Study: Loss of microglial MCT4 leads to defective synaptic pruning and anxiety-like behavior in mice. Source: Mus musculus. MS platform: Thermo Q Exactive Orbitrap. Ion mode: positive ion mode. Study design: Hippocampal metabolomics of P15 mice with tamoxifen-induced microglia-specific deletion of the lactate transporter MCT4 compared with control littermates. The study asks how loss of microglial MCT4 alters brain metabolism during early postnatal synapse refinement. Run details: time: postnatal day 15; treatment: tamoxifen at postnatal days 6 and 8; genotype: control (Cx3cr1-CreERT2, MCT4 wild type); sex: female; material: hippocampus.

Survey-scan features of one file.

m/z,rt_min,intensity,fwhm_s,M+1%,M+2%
296.259,2.26,3.4e4,4,21,-
118.065,2.26,3.2e3,3,-,-
279.232,2.26,2.5e3,3,-,-
318.241,2.26,2.1e3,3,-,-
133.530,2.26,1.9e3,5,-,-
105.042,2.28,1.9e5,2,4,-
114.066,2.28,5.7e4,3,-,-
104.107,2.28,5.2e4,2,-,-
74.071,2.28,2.8e4,2,-,-
79.990,2.28,2.6e4,3,-,-
90.977,2.28,1.8e4,2,-,-
122.925,2.28,1.7e4,3,-,-
84.057,2.28,1.7e4,5,-,-
89.507,2.28,1.4e4,4,-,-
74.097,2.28,1.4e4,9,-,-
106.951,2.28,9.7e3,2,-,-
152.022,2.28,6.6e3,4,-,-
576.411,2.28,4.6e3,2,-,-
81.988,2.28,3.0e3,7,-,-
86.097,2.28,3.0e4,2,-,-
226.217,2.28,1.7e4,2,-,-
488.359,2.28,7.3e3,2,-,-
519.139,2.28,3.8e3,5,-,-
94.065,2.28,3.5e3,3,-,-
174.938,2.28,2.0e3,12,-,-
557.095,2.29,3.8e4,5,53,41
536.166,2.29,2.4e4,4,38,31
482.324,2.29,9.6e3,14,27,-
90.065,2.29,6.7e3,6,-,-
541.121,2.29,4.7e3,4,49,-
90.177,2.29,3.5e3,5,-,-
81.045,2.30,4.7e4,2,-,-
154.990,2.30,4.7e4,16,-,-
113.071,2.30,4.2e4,2,-,-
179.093,2.30,1.4e4,3,-,-
117.066,2.30,1.0e4,3,-,-
428.771,2.30,4.2e3,10,-,-
797.531,2.30,2.1e3,8,-,-
185.115,2.30,1.9e3,5,-,-
338.342,2.31,5.0e5,3,22,2
105.042,2.31,1.0e5,2,-,-
120.026,2.31,2.3e3,4,-,-
520.140,2.31,1.9e3,4,-,-
87.173,2.31,1.9e3,12,-,-
144.982,2.32,5.6e5,6,-,-
146.981,2.32,2.4e5,5,-,-
798.541,2.32,2.4e4,6,-,-
820.527,2.32,1.3e4,7,-,-
90.065,2.32,8.7e3,9,-,-
738.508,2.32,7.6e3,10,55,-
84.284,2.32,6.5e3,6,-,-
173.079,2.32,6.0e3,10,-,-
375.215,2.32,5.7e3,9,-,-
217.105,2.32,5.6e3,4,-,-
84.731,2.32,4.9e3,6,-,-
398.327,2.32,4.8e3,15,-,-
90.177,2.32,4.8e3,6,-,-
87.399,2.32,4.6e3,7,-,-
89.953,2.32,4.6e3,5,-,-
321.315,2.32,4.2e3,3,-,-
800.546,2.32,3.8e3,8,63,-
768.590,2.32,3.7e3,5,-,-
824.556,2.32,2.7e3,6,-,-
92.732,2.32,2.6e3,6,-,-
78.503,2.32,2.6e3,6,-,-
184.112,2.32,2.3e3,13,-,-
840.554,2.32,2.2e3,7,-,-
354.286,2.32,2.1e3,8,-,-
84.508,2.33,4.9e4,7,-,-
522.356,2.33,1.4e4,15,30,-
87.174,2.33,2.8e3,17,-,-
494.810,2.33,2.6e3,5,-,-
87.510,2.33,2.5e3,4,-,-
719.579,2.33,2.4e3,5,-,-
702.543,2.33,2.1e3,5,-,-
304.300,2.33,2.0e3,18,-,-
866.529,2.33,2.0e3,5,-,-
308.280,2.33,1.9e3,4,-,-
118.123,2.33,2.3e3,8,-,-
144.977,2.34,4.3e3,6,-,-
144.988,2.34,3.9e3,6,-,-
290.848,2.34,3.6e3,7,-,-
372.348,2.34,2.5e3,8,-,-
283.263,2.35,4.5e3,5,-,-
105.042,2.36,1.8e5,7,-,-
298.274,2.36,3.3e4,2,-,-
74.071,2.36,2.2e4,2,-,-
280.264,2.36,2.2e4,2,-,-
122.925,2.36,2.0e4,5,-,-
367.336,2.36,1.7e4,4,-,-
105.954,2.36,8.9e3,8,-,-
256.152,2.36,3.4e3,3,-,-
299.258,2.36,3.0e3,2,-,-
156.042,2.36,2.9e3,8,-,-
326.887,2.36,2.9e3,5,-,-
394.875,2.36,2.3e3,4,-,-
399.330,2.36,2.2e3,9,-,-
87.510,2.36,2.0e3,4,-,-
103.006,2.36,2.0e3,16,-,-
397.325,2.36,2.0e3,3,-,-
305.269,2.37,8.0e3,3,-,-
322.296,2.37,7.7e3,3,31,-
678.480,2.37,4.4e3,2,-,-
634.453,2.38,5.6e3,2,-,-
261.243,2.38,3.5e3,2,-,-
278.248,2.39,7.5e3,3,-,-
590.427,2.39,5.6e3,2,-,-
84.057,2.39,1.4e4,5,-,-
546.401,2.39,5.7e3,2,-,-
327.272,2.39,5.6e3,11,-,-
172.133,2.41,5.0e3,2,-,-
101.067,2.42,2.3e3,9,-,-
478.836,2.42,2.2e3,9,-,-
87.399,2.43,4.0e3,5,-,-
89.953,2.43,3.3e3,10,-,-
113.071,2.44,5.1e4,2,-,-
526.293,2.44,4.0e4,4,26,5
84.058,2.44,1.7e4,5,-,-
95.060,2.44,1.1e4,2,-,-
117.066,2.44,8.9e3,2,-,-
97.076,2.44,6.2e3,2,-,-
84.395,2.44,3.2e3,11,-,-
92.732,2.44,2.3e3,3,-,-
89.507,2.45,9.0e3,6,-,-
771.575,2.45,2.2e3,12,-,-
87.510,2.45,2.1e3,5,-,-
211.132,2.45,2.0e3,15,-,-
90.177,2.45,4.1e3,5,-,-
282.280,2.45,2.7e3,4,-,-
879.573,2.45,2.1e3,15,-,-
332.332,2.45,2.0e3,7,-,-
228.232,2.46,6.4e4,2,-,-
554.288,2.46,6.3e4,3,35,7
78.503,2.46,3.2e3,7,-,-
130.050,2.46,2.2e3,10,-,-
296.213,2.46,1.9e3,4,-,-
69.045,2.47,3.5e4,10,-,-
86.951,2.47,3.4e4,7,-,-
84.619,2.47,2.8e4,6,-,-
816.555,2.47,2.4e4,17,55,25
330.228,2.47,8.5e3,2,-,-
84.284,2.47,7.9e3,9,-,-
87.399,2.47,6.4e3,6,-,-
839.636,2.47,6.4e3,29,32,-
794.606,2.47,4.4e3,5,-,-
760.528,2.47,4.0e3,13,-,-
307.212,2.47,3.2e3,2,-,-
87.174,2.47,2.9e3,5,-,-
650.440,2.47,2.4e3,6,-,-
886.632,2.47,2.2e3,5,-,-
128.951,2.47,2.0e3,7,-,-
424.343,2.47,1.9e3,6,-,-
155.994,2.47,1.9e3,5,-,-
83.058,2.48,1.7e4,6,-,-
368.352,2.48,2.6e3,5,-,-
163.991,2.48,2.4e3,16,-,-
815.635,2.48,2.3e3,4,-,-
146.981,2.49,3.1e5,5,-,-
367.336,2.49,1.7e5,3,27,4
104.107,2.49,1.1e5,2,5,-
124.087,2.49,8.9e4,19,-,-
103.955,2.49,2.1e4,5,-,-
448.342,2.49,2.0e4,7,26,-
105.954,2.49,1.0e4,4,-,-
173.079,2.49,8.7e3,3,-,-
274.873,2.49,7.1e3,7,-,-
846.542,2.49,5.7e3,8,63,-
359.241,2.49,5.6e3,3,-,-
132.003,2.49,4.0e3,4,-,-
118.123,2.49,3.7e3,4,-,-
256.152,2.49,3.4e3,6,-,-
185.115,2.49,3.0e3,3,-,-
88.112,2.49,2.8e3,9,-,-
342.861,2.49,2.5e3,5,-,-
285.258,2.49,2.4e3,3,-,-
394.875,2.49,2.4e3,5,-,-
702.543,2.49,2.1e3,5,-,-
136.048,2.49,2.0e3,9,-,-
158.964,2.49,1.9e3,9,-,-
132.056,2.49,1.9e3,7,-,-
254.248,2.50,4.3e5,2,16,-
798.542,2.50,3.5e4,4,47,-
820.526,2.50,2.1e4,4,50,24
770.511,2.50,9.6e3,4,-,-
848.557,2.50,9.6e3,4,50,-
855.574,2.50,8.3e3,10,-,-
89.953,2.50,5.8e3,7,-,-
824.557,2.50,4.8e3,4,62,-
796.527,2.50,4.3e3,3,-,-
92.732,2.50,3.0e3,4,-,-
801.548,2.50,3.0e3,8,-,-
872.554,2.50,2.9e3,3,-,-
84.395,2.50,2.8e3,2,-,-
410.848,2.50,2.8e3,3,-,-
866.528,2.50,2.8e3,5,-,-
78.503,2.50,2.8e3,3,-,-
494.810,2.50,2.5e3,6,-,-
383.331,2.50,2.4e3,5,-,-
87.174,2.50,2.4e3,13,-,-
882.501,2.50,2.0e3,4,-,-
